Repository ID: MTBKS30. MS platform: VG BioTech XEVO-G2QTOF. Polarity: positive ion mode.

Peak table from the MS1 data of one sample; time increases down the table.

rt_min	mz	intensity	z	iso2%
7.53	128.104	1.2e2	-	-
7.54	185.155	1.8e2	-	-
7.54	199.168	1.6e2	-	-
7.54	91.503	1.4e2	-	-
7.54	223.987	1.3e2	-	-
7.54	251.138	1.6e2	-	-
7.54	156.991	1.3e2	-	-
7.54	148.062	1.3e2	-	-
7.54	158.000	1.1e2	-	-
7.57	253.215	1.8e2	-	-
7.57	190.958	1.5e2	-	-
7.57	94.044	1.5e2	-	-
7.57	165.983	1.4e2	-	-
7.58	153.127	2.1e2	-	-
7.58	147.929	1.6e2	-	-
7.58	99.514	1.3e2	-	-
7.58	295.224	1.2e2	-	-
7.58	197.153	1.5e2	-	-
7.58	128.953	1.3e2	-	-
7.59	251.203	2.0e2	-	-
7.59	130.967	1.6e2	-	-
7.60	130.051	2.0e2	-	-
7.60	153.129	1.2e2	-	-
7.60	186.956	2.1e2	-	-
7.60	210.064	2.5e2	-	-
7.60	251.142	1.6e2	-	-
7.61	251.198	1.2e2	-	-
7.61	648.219	1.8e2	-	-
7.61	185.154	1.5e2	-	-
7.61	141.985	1.3e2	-	-
7.62	110.021	3.8e2	-	-
7.62	188.954	1.7e2	-	-
7.62	94.043	1.2e2	-	-
7.62	186.980	2.6e2	-	-
7.63	139.985	2.7e2	-	-
7.63	113.016	2.1e2	-	-
7.63	102.037	1.2e2	-	-
7.63	281.241	1.2e2	-	-
7.63	142.123	2.0e2	-	-
7.63	169.975	1.4e2	-	-
7.63	186.952	1.5e2	-	-
7.64	184.987	3.5e2	-	-
7.64	131.534	1.7e2	-	-
7.64	148.063	1.2e2	-	-
7.65	90.507	2.1e2	-	-
7.65	153.129	1.7e2	-	-
7.65	251.141	1.3e2	-	-
7.65	111.521	3.1e2	-	-
7.65	295.233	1.5e2	-	-
7.65	213.184	1.1e2	-	-
7.66	130.046	2.1e2	-	-
7.66	223.990	1.5e2	-	-
7.66	186.983	2.2e2	-	-
7.66	190.957	1.8e2	-	-
7.66	141.987	1.5e2	-	-
7.66	158.002	1.3e2	-	-
7.66	94.045	1.1e2	-	-
7.67	139.989	3.1e2	-	-
7.67	147.073	1.2e2	-	-
7.67	293.209	1.2e2	-	-
7.67	110.018	1.7e2	-	-
7.68	449.103	1.3e2	-	-
7.68	158.964	3.0e2	-	-
7.69	346.597	1.7e2	-	-
7.69	148.059	1.6e2	-	-
7.69	147.931	1.2e2	-	-
7.70	308.114	4.1e2	-	-
7.70	345.601	3.3e2	-	-
7.70	142.121	2.2e2	-	-
7.73	308.109	4.6e2	-	-
7.73	305.571	4.4e2	-	-
7.73	553.227	4.2e2	-	-
7.73	324.089	3.8e2	-	-
7.73	608.147	3.8e2	1	-
7.73	308.612	3.7e2	-	-
7.73	324.591	2.9e2	-	-
7.73	1038.405	2.8e2	-	-
7.73	251.140	2.5e2	-	-
7.73	111.523	2.5e2	-	-
7.73	794.250	2.2e2	-	-
7.73	130.050	2.2e2	-	-
7.73	580.190	2.0e2	-	-
7.73	651.156	1.9e2	-	-
7.73	649.170	1.8e2	-	-
7.73	560.671	1.6e2	-	-
7.73	295.229	1.3e2	-	-
7.73	281.241	1.2e2	-	-
7.73	530.159	1.2e2	-	-
7.75	1059.352	4.7e2	-	-
7.75	556.255	2.5e2	-	-
7.75	530.171	1.5e2	-	-
7.75	560.179	1.2e2	-	-
7.76	552.208	2.7e2	-	-
7.76	303.576	1.5e2	-	-
7.76	651.126	1.4e2	-	-
7.76	176.091	1.1e2	-	-
7.76	112.515	1.1e2	-	-
7.78	186.959	1.5e2	-	-
7.78	304.563	1.1e2	-	-
7.79	128.108	1.2e2	-	-
7.80	325.588	2.1e2	-	-
7.80	251.203	1.6e2	-	-
7.80	156.990	1.4e2	-	-
7.80	199.166	1.3e2	-	-
7.80	148.061	1.1e2	-	-
7.80	186.985	1.2e2	-	-
7.81	182.962	1.3e2	-	-
7.81	195.991	1.4e2	-	-
7.82	128.106	1.6e2	-	-
7.82	112.522	1.3e2	-	-
7.83	186.978	1.8e2	-	-
7.83	269.205	1.7e2	-	-
7.83	199.169	1.6e2	-	-
7.83	295.222	1.4e2	-	-
7.84	281.250	1.6e2	-	-
7.84	251.145	1.1e2	-	-
7.84	111.521	3.1e2	-	-
7.84	142.123	2.6e2	-	-
7.85	112.518	3.0e2	-	-
7.85	130.049	2.6e2	-	-
7.85	186.957	1.7e2	-	-
7.85	171.146	1.2e2	-	-
7.85	113.059	1.1e2	-	-
7.87	110.020	3.1e2	-	-
7.87	147.929	1.7e2	-	-
7.87	213.182	1.6e2	-	-
7.88	188.960	2.2e2	-	-
7.89	224.166	1.3e2	-	-
7.89	269.215	2.8e2	-	-
7.89	295.225	2.2e2	-	-
7.89	148.058	1.9e2	-	-
7.89	156.989	1.8e2	-	-
7.90	158.964	2.9e2	-	-
7.90	186.960	1.1e2	-	-
7.90	211.169	1.2e2	-	-
7.91	281.248	3.3e2	-	-
7.91	90.506	4.1e2	-	-
7.91	130.968	1.8e2	-	-
7.91	186.953	1.4e2	-	-
7.91	94.045	1.4e2	-	-
7.91	190.960	1.4e2	-	-
7.91	182.962	1.2e2	-	-
7.91	163.035	1.2e2	-	-
7.92	102.033	2.3e2	-	-
7.92	153.130	1.3e2	-	-
7.92	141.982	2.0e2	-	-
7.92	251.140	1.6e2	-	-
7.92	223.984	1.2e2	-	-
7.93	113.017	2.2e2	-	-
7.93	223.989	2.2e2	-	-
7.93	224.161	1.6e2	-	-
7.93	295.228	1.2e2	-	-
7.93	128.108	1.2e2	-	-
7.94	113.014	1.6e2	-	-
7.94	184.992	1.5e2	-	-
7.94	165.984	1.2e2	-	-
7.94	131.536	1.1e2	-	-
7.94	128.949	1.2e2	-	-
7.95	251.197	2.0e2	-	-
7.95	199.175	1.7e2	-	-
7.95	158.004	1.5e2	-	-
7.95	130.963	1.6e2	-	-
7.95	169.977	1.4e2	-	-
7.95	171.149	1.2e2	-	-
7.96	126.970	1.5e2	-	-
7.96	131.533	1.3e2	-	-
7.96	149.933	1.2e2	-	-
7.96	130.968	1.4e2	-	-
7.96	297.240	1.1e2	-	-
7.96	130.050	2.2e2	-	-
7.96	190.955	1.5e2	-	-
7.97	281.243	2.1e2	-	-
7.97	213.183	1.9e2	-	-
7.97	648.203	1.5e2	-	-
7.98	186.955	1.5e2	-	-
7.98	90.503	3.0e2	-	-
7.98	223.985	1.6e2	-	-
7.98	176.090	1.4e2	-	-
7.98	171.152	1.3e2	-	-
7.98	141.983	1.3e2	-	-
7.98	141.981	1.5e2	-	-
7.99	281.251	3.5e2	-	-
7.99	188.958	1.7e2	-	-
8.00	186.979	2.2e2	-	-
8.00	269.209	2.0e2	-	-
8.00	188.963	1.3e2	-	-
8.00	251.202	1.2e2	-	-
8.01	163.037	2.2e2	-	-
8.01	157.999	1.1e2	-	-
8.01	130.965	1.5e2	-	-
8.01	223.983	1.3e2	-	-
8.02	91.504	1.9e2	-	-
8.02	224.165	1.6e2	-	-
8.02	153.128	1.5e2	-	-
8.02	158.966	3.1e2	-	-
8.02	113.016	2.1e2	-	-
8.02	171.146	1.7e2	-	-
8.02	295.224	1.3e2	-	-
8.02	167.141	1.2e2	-	-
8.02	251.136	1.4e2	-	-
8.05	281.246	4.0e2	-	-
8.05	110.018	1.8e2	-	-
8.05	149.930	1.7e2	-	-
8.05	147.931	1.2e2	-	-
8.05	112.519	1.8e2	-	-
8.06	223.989	2.0e2	-	-
8.06	102.034	2.0e2	-	-
8.06	140.996	1.8e2	-	-
8.06	153.122	1.3e2	-	-
8.06	186.980	1.4e2	-	-
8.06	279.228	1.1e2	-	-
8.06	176.092	1.1e2	-	-
8.07	163.040	2.7e2	-	-
8.07	156.989	1.8e2	-	-
8.07	94.046	1.9e2	-	-
8.07	512.198	1.1e2	-	-
8.07	158.959	4.3e2	-	-
8.07	251.198	1.4e2	-	-
8.07	128.107	1.2e2	-	-
8.07	297.238	1.2e2	-	-
8.08	213.183	1.7e2	-	-
8.08	188.961	1.6e2	-	-
8.08	112.519	1.6e2	-	-
8.08	154.991	1.3e2	-	-
8.08	511.189	1.6e2	-	-
8.08	182.986	1.4e2	-	-
8.09	116.070	1.6e2	-	-
8.09	153.125	1.5e2	-	-
8.09	281.250	4.1e2	-	-
8.09	129.126	2.5e2	-	-
8.09	431.223	2.3e2	-	-
8.09	91.506	1.7e2	-	-
8.09	554.310	1.6e2	-	-
8.09	114.016	1.1e2	-	-
8.10	112.516	1.6e2	-	-
8.10	125.986	1.1e2	-	-
8.11	142.122	3.4e2	-	-
8.11	139.986	3.0e2	-	-
8.11	128.952	1.6e2	-	-
8.11	295.233	1.3e2	-	-
8.11	355.096	1.1e2	-	-
8.11	111.116	1.7e2	-	-
8.11	431.209	1.5e2	-	-
8.11	190.954	1.4e2	-	-
8.11	182.958	1.1e2	-	-
8.11	112.518	1.6e2	-	-
8.11	547.203	1.1e2	-	-
8.12	149.930	1.3e2	-	-
8.12	279.238	1.1e2	-	-
8.12	195.996	1.1e2	-	-
8.12	176.096	1.1e2	-	-
8.12	491.255	1.3e2	-	-
8.12	139.989	3.8e2	-	-
8.12	297.246	1.3e2	-	-
8.13	169.978	2.2e2	-	-
8.13	223.987	1.7e2	-	-
8.13	186.959	1.4e2	-	-
8.13	111.521	3.5e2	-	-
8.14	139.985	3.2e2	-	-
8.14	281.242	2.4e2	-	-
8.14	648.207	1.1e2	-	-
8.14	186.977	1.5e2	-	-
8.14	131.532	1.2e2	-	-
8.14	130.049	2.5e2	-	-
8.14	171.150	1.5e2	-	-
8.14	128.107	1.5e2	-	-
8.15	251.139	1.6e2	-	-
8.15	449.113	1.4e2	-	-
8.15	184.983	4.7e2	-	-
8.15	199.166	1.7e2	-	-
8.16	281.251	2.5e2	-	-
8.16	130.967	1.1e2	-	-
8.16	156.990	2.2e2	-	-
8.16	113.021	1.5e2	-	-
8.16	110.020	3.2e2	-	-
8.16	186.981	1.7e2	-	-
8.18	158.958	3.0e2	-	-
8.18	190.959	1.5e2	-	-
8.18	141.986	2.1e2	-	-
8.18	223.989	2.0e2	-	-
8.18	163.035	2.1e2	-	-
8.19	90.510	3.0e2	-	-
8.19	102.036	1.1e2	-	-
8.19	269.216	1.1e2	-	-
8.19	281.247	3.3e2	-	-
8.19	128.954	1.1e2	-	-
8.20	90.505	4.3e2	-	-
8.20	169.976	2.0e2	-	-
8.20	131.535	1.7e2	-	-
8.20	114.016	1.3e2	-	-
8.20	147.928	1.2e2	-	-
8.23	186.953	1.5e2	-	-
8.23	188.955	1.3e2	-	-
8.23	102.129	1.1e2	-	-
8.24	163.041	2.8e2	-	-
8.24	153.128	2.2e2	-	-
8.24	415.215	1.4e2	-	-
8.25	132.531	1.2e2	-	-
8.25	130.969	1.1e2	-	-
8.25	91.501	1.6e2	-	-
8.25	165.980	1.3e2	-	-
8.25	94.044	1.5e2	-	-
8.26	158.002	1.2e2	-	-
8.26	281.255	1.5e2	-	-
8.27	279.232	1.9e2	-	-
8.27	156.987	1.6e2	-	-
8.27	158.959	4.3e2	-	-
8.28	281.252	2.8e2	-	-
8.28	158.966	1.3e2	-	-
8.28	186.957	1.2e2	-	-
8.28	251.149	1.1e2	-	-
8.28	211.165	1.1e2	-	-
8.28	113.017	2.6e2	-	-
8.28	91.503	2.2e2	-	-
8.28	251.200	1.5e2	-	-
8.28	131.532	1.3e2	-	-
8.28	151.033	1.2e2	-	-
8.29	186.984	2.6e2	-	-
8.29	224.164	1.9e2	-	-
8.29	281.244	3.1e2	-	-
8.29	199.168	2.1e2	-	-
8.29	279.237	1.3e2	-	-
8.29	648.196	1.1e2	-	-
8.30	279.227	2.1e2	-	-
8.30	109.523	1.2e2	-	-
8.30	139.986	2.2e2	-	-
8.30	130.051	1.8e2	-	-
8.30	227.200	1.8e2	-	-
8.30	90.510	1.3e2	-	-
8.31	128.108	1.7e2	-	-
8.31	224.167	1.2e2	-	-
8.31	142.122	3.4e2	-	-
8.31	182.958	1.2e2	-	-
8.32	227.202	1.2e2	-	-
8.33	91.504	1.6e2	-	-
8.33	171.152	1.4e2	-	-
8.33	158.962	3.3e2	-	-
8.33	111.116	2.4e2	-	-
8.33	295.224	1.3e2	-	-
8.34	295.230	1.9e2	-	-
8.34	110.022	2.3e2	-	-
8.34	163.043	1.6e2	-	-
8.34	648.211	1.5e2	-	-
8.34	279.229	1.4e2	-	-
8.34	141.984	1.3e2	-	-
8.35	251.196	1.6e2	-	-
8.35	160.098	1.4e2	-	-
8.35	449.106	1.2e2	-	-
8.36	355.104	1.7e2	-	-
8.36	102.033	1.4e2	-	-
8.37	297.240	2.0e2	-	-
8.37	186.956	1.9e2	-	-
8.37	130.968	1.6e2	-	-
8.37	94.046	1.2e2	-	-
8.40	367.145	3.2e2	-	-
8.40	140.994	2.0e2	-	-
8.40	251.136	1.8e2	-	-
8.40	355.109	1.3e2	-	-
8.40	659.353	1.1e2	-	-
8.41	130.050	2.3e2	-	-
8.41	367.654	1.2e2	-	-
8.41	186.986	1.2e2	-	-
8.41	297.251	1.1e2	-	-
8.41	367.648	2.6e2	-	-
8.41	261.218	1.5e2	-	-
8.41	90.507	3.9e2	-	-
8.41	295.228	1.8e2	-	-
8.41	140.997	1.1e2	-	-
8.42	142.120	2.1e2	-	-
8.42	91.500	1.6e2	-	-
8.42	147.931	1.5e2	-	-
8.42	281.238	1.1e2	-	-
8.42	171.148	1.5e2	-	-
8.42	355.097	1.2e2	-	-
8.42	156.987	1.2e2	-	-
8.42	251.139	2.1e2	-	-
8.42	153.128	1.3e2	-	-
8.43	251.197	1.2e2	-	-
8.43	131.532	1.3e2	-	-
8.44	279.230	3.1e2	-	-
8.44	113.017	3.1e2	-	-
8.44	186.978	2.4e2	-	-
8.44	355.105	1.4e2	-	-
8.44	195.177	1.7e2	-	-
8.45	160.097	1.6e2	-	-
8.45	195.993	1.3e2	-	-
8.46	188.957	2.2e2	-	-
8.46	151.035	1.2e2	-	-
8.46	297.242	2.4e2	-	-
8.46	213.184	1.6e2	-	-
8.46	297.232	1.3e2	-	-
8.47	147.929	1.7e2	-	-
8.47	509.182	1.4e2	-	-
8.47	130.047	1.6e2	-	-
8.47	186.959	1.4e2	-	-
8.48	199.169	1.6e2	-	-
8.48	355.102	1.9e2	-	-
8.48	190.957	1.4e2	-	-
8.48	476.275	1.4e2	-	-
8.48	251.135	1.3e2	-	-
